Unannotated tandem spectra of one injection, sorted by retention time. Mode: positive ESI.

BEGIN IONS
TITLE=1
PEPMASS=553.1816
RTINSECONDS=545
129.9891 33
267.1124 37
281.9371 38
295.0901 38
298.3525 100
307.1845 33
313.1717 31
343.2601 38
369.1937 31
369.2205 38
512.2469 34
521.3956 32
530.3135 32
531.6939 34
536.3253 36
550.6314 67
551.3004 37
551.6249 83
END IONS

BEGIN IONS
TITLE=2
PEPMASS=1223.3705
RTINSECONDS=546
240.9565 13
242.9565 6
409.1445 19
410.1514 4
411.1432 9
412.1478 3
577.3353 100
578.3372 30
579.3311 53
580.3348 15
581.3287 3
709.3767 27
710.3845 10
711.3790 13
712.3896 4
END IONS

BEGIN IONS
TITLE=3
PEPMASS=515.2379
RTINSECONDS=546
115.0190 34
117.0126 26
124.0720 28
130.1570 38
133.0321 55
143.0142 100
144.0177 24
145.0178 32
158.1488 23
226.9523 24
244.2057 24
345.1802 24
369.2626 23
430.2526 22
482.8086 32
512.2965 29
513.3106 29
513.4166 63
END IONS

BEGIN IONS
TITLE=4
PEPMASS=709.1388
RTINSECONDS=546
195.1914 35
226.9548 100
233.0756 34
246.1597 33
276.0365 40
315.0549 31
342.7477 45
350.1678 31
487.1785 65
523.1877 36
538.4091 44
539.3948 36
661.5110 33
672.8721 35
693.3144 47
693.3511 42
695.3387 35
707.4587 32
END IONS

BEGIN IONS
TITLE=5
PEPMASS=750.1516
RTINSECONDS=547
387.2105 2
487.1832 2
521.2217 2
637.2751 3
653.3127 4
654.3254 3
693.3458 20
694.3528 10
695.3470 8
696.3482 3
709.3782 100
710.3815 57
711.3772 63
712.3777 25
713.3843 5
END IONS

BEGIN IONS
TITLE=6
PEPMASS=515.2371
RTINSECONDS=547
105.0027 24
106.9560 20
107.9752 21
115.0239 20
128.9471 15
133.0349 37
142.9209 19
143.0152 100
144.0100 20
144.0194 17
148.1210 17
158.9576 16
161.0335 27
199.1623 20
214.9712 16
242.9225 23
262.2099 18
327.1799 21
END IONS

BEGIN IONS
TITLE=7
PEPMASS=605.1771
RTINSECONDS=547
180.9301 3
205.0103 3
226.9561 4
282.2809 3
286.7121 3
305.9365 3
353.0109 3
371.1345 3
477.3829 3
530.5510 3
537.3903 100
538.3962 32
539.3948 11
540.3842 4
573.8411 3
579.3274 3
602.0072 3
603.3166 4
END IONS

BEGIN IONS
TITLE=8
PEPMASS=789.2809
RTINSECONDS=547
205.0811 34
226.9534 65
233.0810 72
242.9272 48
251.0947 25
261.0784 28
279.0855 100
280.0926 29
297.0952 36
307.1650 31
361.2344 33
430.9110 36
505.2731 28
537.3868 28
617.3865 38
709.3797 33
729.5280 37
787.5468 30
END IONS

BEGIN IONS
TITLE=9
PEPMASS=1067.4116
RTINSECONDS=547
132.9692 8
158.9646 9
216.9278 7
226.9501 18
313.1738 15
314.1852 10
389.8572 7
438.1897 7
502.9509 7
537.3891 18
537.4818 7
538.3949 24
551.4077 22
552.4024 10
553.3661 100
554.3721 38
555.3681 26
556.3497 9
END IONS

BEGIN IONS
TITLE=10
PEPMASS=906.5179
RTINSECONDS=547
99.0634 10
150.9368 13
158.9619 17
161.1031 10
185.1386 13
226.9516 100
243.9441 10
294.9453 13
296.9558 10
362.9301 29
429.9712 11
430.9088 31
447.1212 10
535.3616 12
538.3975 17
566.8747 11
838.9216 10
885.8261 12
END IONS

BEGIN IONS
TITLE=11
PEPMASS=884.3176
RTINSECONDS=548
158.9669 78
160.0917 47
226.9512 86
252.8743 51
254.1450 48
302.1884 71
310.1351 100
366.1478 48
372.1545 71
375.1686 77
459.8997 51
537.3973 74
661.3820 56
711.3834 67
825.5581 53
825.6032 69
882.0805 48
882.7249 62
END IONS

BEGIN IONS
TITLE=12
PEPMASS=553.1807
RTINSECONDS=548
147.9953 33
173.9949 35
175.1256 34
191.8524 24
226.9642 31
257.9962 38
263.1914 33
298.3576 41
311.2828 37
313.1669 35
388.8524 32
465.2425 28
479.7348 34
550.4847 33
550.6309 100
551.3723 28
551.4097 67
551.6281 45
END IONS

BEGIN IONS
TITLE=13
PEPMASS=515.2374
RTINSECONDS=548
104.9976 18
105.0130 14
110.9824 15
115.0217 41
131.0350 14
132.9855 13
133.0349 44
134.9089 16
135.0268 13
141.0429 13
143.0157 100
145.0100 28
158.9648 19
207.0503 17
237.1506 15
257.9352 14
297.2891 21
326.2631 17
END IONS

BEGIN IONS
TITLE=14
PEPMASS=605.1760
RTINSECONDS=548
129.9936 4
172.1150 4
288.1500 3
299.0510 4
327.3713 4
370.2116 3
415.1216 3
426.8329 4
465.7535 3
491.3739 3
526.4705 3
536.8509 4
537.3930 100
538.3912 32
539.3946 19
540.4034 4
540.8425 4
585.3317 4
END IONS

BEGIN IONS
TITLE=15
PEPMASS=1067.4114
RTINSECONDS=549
226.9453 7
243.9383 3
313.1809 8
352.9853 4
474.2579 3
485.4711 4
537.3948 25
538.3919 11
551.4062 17
551.9753 4
552.4103 9
553.2854 5
553.3658 100
554.3708 45
554.8688 3
555.3667 23
556.3636 6
778.8642 4
END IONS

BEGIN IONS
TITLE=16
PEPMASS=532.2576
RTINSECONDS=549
104.9993 13
115.0263 15
118.0937 15
123.1161 17
125.8965 14
140.1414 14
143.0170 100
144.0146 14
145.0214 14
151.8259 14
158.9640 13
159.0085 16
301.2382 14
329.2230 24
391.9512 16
409.8627 18
500.6868 16
529.4030 19
END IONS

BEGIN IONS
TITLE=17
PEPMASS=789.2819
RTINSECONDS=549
167.0791 19
205.0778 22
215.0727 24
216.0818 20
217.0865 20
233.0822 85
234.0860 26
235.0893 20
236.9208 20
242.9226 19
279.0860 100
280.0887 32
297.0948 19
298.1033 21
389.1076 18
417.2979 21
537.3870 20
709.3722 19
END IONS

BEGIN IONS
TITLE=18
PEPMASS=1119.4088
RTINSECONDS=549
150.0751 3
172.1162 12
226.9466 5
378.9206 3
418.3028 3
445.1420 3
471.1016 9
472.1118 4
473.1019 6
474.1166 3
475.1104 4
523.0693 4
536.4805 3
537.3942 100
538.3922 37
539.3981 10
540.3981 4
608.4124 3
END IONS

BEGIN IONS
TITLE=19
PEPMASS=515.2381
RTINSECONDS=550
97.0963 6
104.9992 7
105.0422 7
106.9622 6
115.0224 15
117.0243 7
133.0326 11
136.1506 7
141.9969 7
143.0168 100
144.0173 12
145.0118 11
158.9581 7
161.0243 10
163.0288 7
174.9373 6
226.9580 7
337.8131 6
END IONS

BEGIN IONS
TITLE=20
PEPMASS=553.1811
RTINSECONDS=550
133.0864 18
216.9221 17
252.8713 18
268.8519 18
270.2864 16
298.3329 19
312.2946 17
313.1888 18
314.1791 28
420.8585 17
472.8065 17
482.0562 17
490.3239 24
527.9597 31
550.6180 100
551.1895 19
551.3884 18
551.6299 30
END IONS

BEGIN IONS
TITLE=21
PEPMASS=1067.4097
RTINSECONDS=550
223.9696 4
263.8434 4
264.2088 4
295.9485 4
298.1507 4
313.1758 9
314.1897 5
356.8732 4
424.3689 4
430.9418 4
537.2424 5
537.3965 21
551.4112 17
552.4069 8
553.3670 100
554.3708 60
555.3620 23
556.3771 4
END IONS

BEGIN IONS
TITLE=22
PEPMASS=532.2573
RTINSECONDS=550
96.9787 14
104.9974 18
115.0211 28
116.0193 18
128.9088 20
133.0284 14
133.0451 21
143.0161 100
144.0190 24
145.0297 13
147.0500 16
161.0263 13
167.0635 14
226.9520 14
227.9576 17
329.2353 14
487.3229 13
497.8268 14
END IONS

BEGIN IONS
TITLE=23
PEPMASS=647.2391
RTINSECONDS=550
121.0152 35
121.1015 28
132.9097 25
133.1025 25
147.1159 100
153.9997 36
165.9746 29
171.0200 27
189.1598 31
189.1749 48
235.0503 56
291.1130 40
292.1168 41
347.1737 45
348.1821 34
385.2264 37
441.2926 63
591.4028 34
END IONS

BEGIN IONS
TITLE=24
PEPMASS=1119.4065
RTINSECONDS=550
116.0585 5
172.1167 11
238.9037 4
239.8613 4
436.8828 4
471.1019 10
472.1100 7
473.0981 8
475.1121 5
476.0708 4
511.8231 4
537.3929 100
537.6345 6
538.3959 49
539.3934 20
539.6161 4
540.3882 7
608.4461 4
END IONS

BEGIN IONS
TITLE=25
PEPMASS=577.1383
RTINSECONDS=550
143.0138 24
150.9342 24
168.9361 45
170.9361 40
188.9480 36
199.0023 21
204.1535 21
226.9532 33
240.9560 100
241.9628 21
243.9536 25
371.1543 21
409.1444 38
445.2045 23
501.7824 28
535.5276 22
547.3600 26
574.9241 23
END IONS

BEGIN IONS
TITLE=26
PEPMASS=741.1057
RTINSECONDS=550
129.9844 27
158.9255 18
158.9642 100
160.9744 21
194.1609 18
198.9658 16
200.9781 21
221.9754 21
226.9503 49
235.9015 20
260.8840 18
329.0656 18
335.2136 17
475.0509 17
537.3971 20
675.1139 18
722.7142 22
738.4675 18
END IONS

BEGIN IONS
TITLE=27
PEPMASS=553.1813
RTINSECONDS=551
204.9961 17
228.9051 18
232.2536 14
297.3368 21
298.3373 22
313.1604 16
356.9221 18
358.1226 15
370.2113 17
508.9589 31
518.3411 19
519.8374 16
527.9597 25
528.2845 26
550.6270 100
550.8438 24
551.3605 17
551.6136 18
END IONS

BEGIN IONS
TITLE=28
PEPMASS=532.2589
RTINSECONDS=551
105.0011 21
106.0933 19
117.0146 17
133.0308 33
134.0294 24
142.8211 18
143.0155 100
144.0175 21
145.0173 22
161.0234 36
174.9437 18
244.9244 19
256.2308 19
339.8831 19
366.1099 19
386.8061 18
488.3340 18
499.2844 22
END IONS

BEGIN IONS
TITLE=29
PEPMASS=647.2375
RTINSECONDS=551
100.9942 38
118.9982 30
121.0089 31
133.0864 36
133.1071 30
139.8940 35
147.1184 100
226.9490 46
235.0477 48
241.0434 32
242.9217 54
347.1738 34
348.1662 34
385.2185 33
441.2891 32
538.4005 48
591.3829 43
643.6195 33
END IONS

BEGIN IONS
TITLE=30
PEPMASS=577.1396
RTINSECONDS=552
168.9382 40
170.9343 24
178.9306 15
180.9329 14
186.9490 16
188.9449 17
222.9490 30
240.9012 17
240.9587 100
242.9545 30
256.2308 18
356.8770 16
409.1431 39
411.1527 20
557.2988 17
557.6519 15
574.7905 14
575.4234 14
END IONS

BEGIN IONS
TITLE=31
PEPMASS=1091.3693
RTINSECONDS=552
141.0026 5
226.9507 5
240.9600 20
242.9566 18
245.8004 5
276.8006 4
306.8978 4
392.2385 5
409.1442 26
410.1482 7
411.1436 10
412.1376 6
441.1153 4
505.5522 4
577.3309 100
578.3350 47
579.3287 38
580.3494 12
END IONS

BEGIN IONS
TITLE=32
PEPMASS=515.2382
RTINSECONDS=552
103.0632 6
104.8695 6
105.0004 13
110.9554 5
111.1232 5
115.0206 28
115.0534 4
117.0151 6
133.0302 15
136.9256 4
143.0166 100
144.0207 9
145.0149 5
157.8266 5
161.0271 5
184.8877 5
273.2009 5
458.2174 6
END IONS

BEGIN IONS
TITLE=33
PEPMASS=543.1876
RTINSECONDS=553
154.0662 42
162.9350 74
180.9455 43
200.9507 33
216.9788 33
218.9960 39
220.9989 43
234.9558 55
245.0170 43
247.0217 39
252.9618 44
259.0302 39
275.0594 44
289.0787 31
329.1011 64
539.4089 61
540.3942 100
541.3929 45
END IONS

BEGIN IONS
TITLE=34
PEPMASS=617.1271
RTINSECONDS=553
180.9470 15
216.9878 17
218.9928 16
222.9461 17
222.9689 16
230.9908 15
234.9636 14
240.9607 100
242.9613 32
275.0513 17
329.1076 14
331.1098 19
401.1341 15
409.1465 33
577.3337 30
578.3367 27
579.3350 22
615.1478 14
END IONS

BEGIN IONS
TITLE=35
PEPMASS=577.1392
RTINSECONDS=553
123.0525 36
133.0869 43
168.9404 39
203.9099 34
222.9470 29
224.9479 33
240.9591 100
241.9670 39
303.8701 32
306.8957 37
327.3794 33
391.4206 33
410.1460 30
411.1584 38
557.3016 50
557.6541 34
575.3658 35
575.4281 30
END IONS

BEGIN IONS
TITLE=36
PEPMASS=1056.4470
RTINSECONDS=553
537.3953 100
538.3985 84
539.3973 37
540.3968 9
541.3998 2
END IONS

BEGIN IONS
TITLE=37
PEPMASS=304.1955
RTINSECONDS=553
110.9282 36
134.9416 60
140.9890 32
150.9497 21
160.9372 23
162.9438 50
163.9966 39
178.9420 36
180.9523 41
200.8548 24
212.0727 20
212.2351 100
213.2424 28
271.1389 22
289.1145 22
302.1690 29
302.2797 27
304.1997 26
END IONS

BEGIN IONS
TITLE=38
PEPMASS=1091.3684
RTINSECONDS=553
214.8642 6
226.9512 7
240.9613 33
242.9551 14
362.2828 5
371.1669 6
409.1475 47
410.1443 15
411.1418 12
412.1586 10
430.9105 6
474.9530 6
477.5330 7
577.3333 100
578.3378 41
579.3306 28
580.3333 23
581.3326 6
END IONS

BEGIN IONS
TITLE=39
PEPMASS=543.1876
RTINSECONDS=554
124.1075 34
162.9392 46
164.9294 39
172.9882 36
180.9444 76
182.9438 48
218.9960 59
220.9753 81
231.0044 47
234.9552 41
236.9453 41
245.0129 36
247.0362 48
254.9583 43
329.1071 98
509.1531 39
540.3931 100
541.3979 54
END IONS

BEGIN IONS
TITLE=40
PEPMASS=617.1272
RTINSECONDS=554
160.9216 19
168.9352 23
180.9455 30
182.9484 26
218.9769 23
218.9984 31
220.9796 27
233.9942 21
240.9566 100
242.9582 54
329.1066 40
330.1234 22
331.1077 33
409.1483 34
410.1445 20
411.1436 33
577.3293 40
615.1282 25
END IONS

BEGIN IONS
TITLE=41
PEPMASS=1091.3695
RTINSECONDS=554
123.8836 5
137.1698 4
223.7584 4
240.9588 20
242.9592 15
305.1786 4
319.0417 4
354.8912 4
409.1437 36
411.1506 20
516.1372 4
539.6260 4
577.0646 5
577.3312 100
578.3362 45
579.3274 55
580.3280 11
581.3392 6
END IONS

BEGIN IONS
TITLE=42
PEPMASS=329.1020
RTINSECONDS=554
108.9247 37
128.9835 19
134.9406 54
144.9337 36
146.9319 21
153.9966 19
162.9374 100
164.9277 29
180.9450 63
182.9425 33
190.9437 25
190.9850 19
204.9777 21
208.9791 20
216.9892 25
218.9766 21
219.0072 33
245.0158 23
END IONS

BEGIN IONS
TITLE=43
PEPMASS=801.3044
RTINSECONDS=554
220.7616 55
220.9924 87
233.0097 58
259.9143 54
277.0493 55
289.1441 56
331.1140 83
459.2775 84
460.2804 53
511.1302 53
537.3898 59
543.3673 58
543.8707 100
544.3726 54
544.8731 90
545.3823 59
571.3512 57
750.3482 73
END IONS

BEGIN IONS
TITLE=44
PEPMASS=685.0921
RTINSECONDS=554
150.1459 26
173.0789 55
174.0868 23
207.0274 20
226.9552 14
241.0869 21
297.2649 22
366.9013 24
385.1837 15
419.1499 14
428.7389 20
453.1730 18
537.3919 100
538.3940 63
538.4523 16
539.4077 23
551.1200 16
682.4310 23
END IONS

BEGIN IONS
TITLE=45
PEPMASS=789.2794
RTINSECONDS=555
95.9116 33
106.9521 50
174.9229 52
200.8514 38
236.0883 50
251.0903 42
252.9570 37
279.0836 47
280.0887 100
353.1542 47
371.1581 41
530.7949 60
539.3902 59
554.5314 35
785.5717 40
786.0125 36
786.0515 45
787.0060 42
END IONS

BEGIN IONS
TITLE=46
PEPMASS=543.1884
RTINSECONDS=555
95.0558 34
162.9309 52
180.9490 100
190.9640 38
211.9674 34
218.8374 34
232.9957 57
233.9947 33
247.0385 34
262.0277 33
263.0453 45
266.0526 37
273.0451 43
277.0621 33
290.0818 33
329.1047 78
423.1519 33
540.3915 71
END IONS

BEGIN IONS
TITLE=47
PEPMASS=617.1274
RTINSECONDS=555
148.9287 21
162.9344 21
185.8868 17
186.9543 24
190.9688 17
202.9948 18
213.9453 19
216.9849 19
218.9927 17
240.9597 100
273.0463 17
331.1384 17
409.1360 44
570.3199 22
577.3335 53
578.3396 18
583.3294 18
596.6379 17
END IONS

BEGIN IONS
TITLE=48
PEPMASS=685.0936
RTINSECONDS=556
162.8687 36
165.9386 27
168.0759 34
172.0652 32
172.0939 36
173.0795 39
174.0760 34
181.0613 41
223.0976 36
236.9725 37
297.2715 30
413.8972 30
537.3835 100
538.4061 39
539.3942 37
606.7876 33
616.6769 37
683.3036 31
END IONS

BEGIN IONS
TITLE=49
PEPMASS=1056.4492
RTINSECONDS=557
537.3931 100
538.3972 87
539.3954 42
540.3951 8
END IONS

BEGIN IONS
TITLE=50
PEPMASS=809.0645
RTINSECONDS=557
158.9666 49
203.0689 35
216.9223 39
217.0777 50
226.9465 100
227.9578 48
234.9551 37
260.9389 45
265.9557 34
293.1241 39
297.2411 34
401.1223 55
410.1166 41
537.3959 61
538.3997 63
539.3948 34
652.0648 37
752.9827 49
END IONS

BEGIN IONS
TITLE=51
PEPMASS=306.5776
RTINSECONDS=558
105.0750 38
134.9383 100
136.9345 37
144.9389 43
145.9324 35
148.9241 27
153.0226 20
156.0409 26
162.9324 42
174.8991 33
191.0565 41
197.8670 26
199.8710 39
200.8542 34
212.2386 24
260.0362 36
287.0361 30
304.3029 37
END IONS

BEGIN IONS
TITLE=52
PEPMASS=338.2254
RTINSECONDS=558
105.0260 6
114.0965 46
116.9256 48
144.9613 100
227.8586 44
300.9549 46
END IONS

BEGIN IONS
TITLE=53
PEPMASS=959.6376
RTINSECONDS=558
132.9809 46
158.9633 35
240.8952 43
281.1055 39
288.8632 24
306.8392 33
306.9106 47
397.8361 43
400.7911 38
445.3729 49
537.3979 100
538.3736 41
538.4152 34
540.4028 36
554.7515 39
613.4989 28
643.8069 31
762.8065 41
END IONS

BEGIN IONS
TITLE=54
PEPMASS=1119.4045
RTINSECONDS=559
203.0206 24
288.9342 23
289.8992 30
318.9350 21
337.8536 23
362.9179 20
429.7325 20
473.0882 21
507.8823 20
536.6709 18
537.3895 100
538.3981 37
553.4070 18
580.7278 23
589.1562 23
605.3168 18
734.2424 25
898.8646 18
END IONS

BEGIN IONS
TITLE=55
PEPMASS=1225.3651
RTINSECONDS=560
157.9111 24
241.9652 23
259.9143 21
272.0499 25
370.0508 21
371.1734 21
409.1395 27
444.8648 23
537.0814 29
537.4274 24
572.6791 28
577.3325 77
578.3352 59
579.3311 100
580.3262 29
618.3791 21
711.3607 21
892.7418 22
END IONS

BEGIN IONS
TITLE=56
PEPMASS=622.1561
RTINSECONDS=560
114.9485 47
154.9762 59
170.9394 47
175.0439 43
240.9525 46
242.9587 71
276.0596 43
279.9055 52
405.1379 55
409.1553 70
426.8123 52
430.3640 43
514.5422 66
537.3853 80
539.3938 45
578.3281 49
579.3362 100
580.3411 53
END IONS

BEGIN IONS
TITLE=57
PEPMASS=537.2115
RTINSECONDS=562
133.8846 57
198.9691 56
216.9792 62
217.9909 78
234.9859 100
261.1097 56
267.8777 54
282.2818 54
282.8974 56
290.9070 57
344.1387 54
358.3231 63
369.2053 54
376.9131 61
384.9499 56
403.1776 56
423.8289 54
463.8619 61
END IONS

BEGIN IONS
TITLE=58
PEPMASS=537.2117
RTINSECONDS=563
128.0113 65
162.9656 90
177.9447 59
186.9171 94
190.9302 71
216.9460 67
231.0061 76
243.8919 87
279.8259 59
301.1728 70
305.8050 65
308.0016 65
366.1297 62
419.2155 75
422.3018 100
431.3642 70
444.2191 76
485.1910 65
END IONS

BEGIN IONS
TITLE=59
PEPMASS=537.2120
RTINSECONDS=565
125.0582 53
131.9616 54
134.9898 54
211.9706 52
232.9216 100
235.0008 53
316.7706 57
320.8445 58
342.2799 51
367.3222 53
382.3025 50
441.7974 68
457.2367 50
466.2776 64
477.7272 61
488.2509 54
498.7780 59
525.1470 50
END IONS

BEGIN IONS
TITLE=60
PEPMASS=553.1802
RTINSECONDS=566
95.0889 52
117.9618 48
123.0389 38
180.9867 53
214.9184 100
216.9751 37
277.0096 36
311.8520 47
320.8574 47
325.1712 37
333.8962 43
365.2768 37
403.2774 36
405.1861 39
426.2041 43
458.2332 55
469.1530 36
481.7116 42
END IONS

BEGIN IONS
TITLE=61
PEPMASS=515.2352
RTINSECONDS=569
143.0147 100
180.9977 41
198.9384 40
204.0006 51
233.1287 36
256.8692 34
321.8676 51
326.1415 54
339.9171 62
345.7982 34
377.4661 40
388.8532 51
401.8007 40
415.7675 65
418.3077 37
434.8522 60
460.2514 35
503.2161 42
END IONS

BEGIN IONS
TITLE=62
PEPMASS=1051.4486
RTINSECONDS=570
133.0776 19
346.8394 14
450.4284 14
454.2719 8
462.9625 16
490.0699 9
500.3004 11
537.2994 17
537.3922 100
538.3935 25
539.4016 21
541.5706 13
778.6825 12
795.5228 10
857.9100 16
897.5730 14
938.0652 15
1005.9439 10
END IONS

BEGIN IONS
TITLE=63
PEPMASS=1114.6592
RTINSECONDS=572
146.9635 9
150.9959 10
152.9985 9
176.0225 10
192.9901 10
193.1118 10
194.0354 100
194.1364 9
195.0394 12
196.0339 80
322.1353 9
679.6272 8
711.6032 10
800.7233 10
814.5637 12
838.4918 9
865.5338 9
924.4720 8
END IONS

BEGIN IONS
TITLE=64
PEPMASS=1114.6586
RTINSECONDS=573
129.9755 15
145.9806 11
150.9909 11
176.0223 10
183.8360 9
192.0124 12
192.2221 13
193.9644 13
194.0361 100
195.0390 23
196.0334 45
197.0349 17
204.0259 11
206.0265 13
531.8732 10
626.6774 12
834.8931 17
983.9454 9
END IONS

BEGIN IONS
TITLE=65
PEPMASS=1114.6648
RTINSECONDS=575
110.9991 8
114.9548 10
148.9774 11
165.0094 8
178.0214 9
188.1433 13
193.0173 10
194.0333 100
195.0399 10
196.0318 24
196.8771 11
205.9919 7
208.1054 5
254.8787 6
513.8740 6
743.5310 6
948.4417 10
962.3816 11
END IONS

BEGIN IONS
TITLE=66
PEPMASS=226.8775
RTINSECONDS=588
97.9810 37
100.9343 79
101.9496 40
111.0789 44
114.9570 81
117.9315 42
138.9424 50
145.9276 100
147.0333 54
148.9436 47
156.9747 49
157.9787 39
162.8994 40
166.9325 41
167.9163 47
168.9193 43
183.9331 45
202.8647 41
END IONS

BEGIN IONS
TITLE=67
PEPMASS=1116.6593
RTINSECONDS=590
150.9740 32
158.1967 37
176.0279 31
192.0168 24
193.9896 21
194.0346 100
195.0361 33
196.0074 14
196.0348 23
202.0043 19
470.4351 19
561.3444 21
611.7122 14
686.6241 25
854.5148 15
908.2061 14
922.0174 17
958.5970 18
END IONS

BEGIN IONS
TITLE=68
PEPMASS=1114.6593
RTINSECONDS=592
104.9894 8
165.9954 8
167.0741 10
178.0269 14
192.0207 10
194.0340 100
195.0388 12
196.0347 41
382.4507 7
491.9392 9
684.4503 8
705.6848 14
757.0246 7
876.2581 8
893.5933 9
909.2068 12
1019.6809 9
1066.0958 10
END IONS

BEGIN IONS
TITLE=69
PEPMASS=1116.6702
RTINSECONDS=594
175.9429 21
176.0179 20
194.0355 100
195.0356 19
196.0365 50
198.0350 18
214.0124 12
224.1276 25
281.0453 16
552.8357 11
735.7152 12
744.7310 11
833.5929 11
872.5956 22
896.6288 11
927.6377 11
966.3373 11
1072.3224 14
END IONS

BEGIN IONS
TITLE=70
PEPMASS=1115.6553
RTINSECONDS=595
194.0348 100
196.0289 77
196.7961 8
197.0558 17
211.9994 24
242.9505 32
387.6794 12
495.7552 17
660.9371 28
694.7292 34
756.8315 9
892.5447 16
922.0205 28
947.5283 19
955.0172 14
973.5828 25
1052.7491 22
1068.9875 22
END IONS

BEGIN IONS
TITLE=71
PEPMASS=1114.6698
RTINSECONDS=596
107.9671 39
136.1205 35
140.1131 45
190.1881 27
194.0030 35
194.0329 100
195.0332 34
196.0324 64
197.0336 36
204.0342 21
221.9934 25
249.3015 29
299.1071 34
703.5813 27
882.2352 32
944.9698 24
945.9000 29
988.8199 26
END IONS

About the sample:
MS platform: maXis
Preparation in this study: Compounds diluted from 10 mM DMSO stock into methanol to 10 µM; Kinetex C18 column, 7 min water-acetonitrile gradient with 0.1% formic acid, Bruker maXis qTOF, positive ESI, data-dependent MS/MS.
Run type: standard
Extract: methanol
Material: BELLADONNINE
Method: Bruker maXis qTOF, C18, positive ESI, data-dependent MS/MS
Data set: Pretwick Phytochemical Library (NIH)
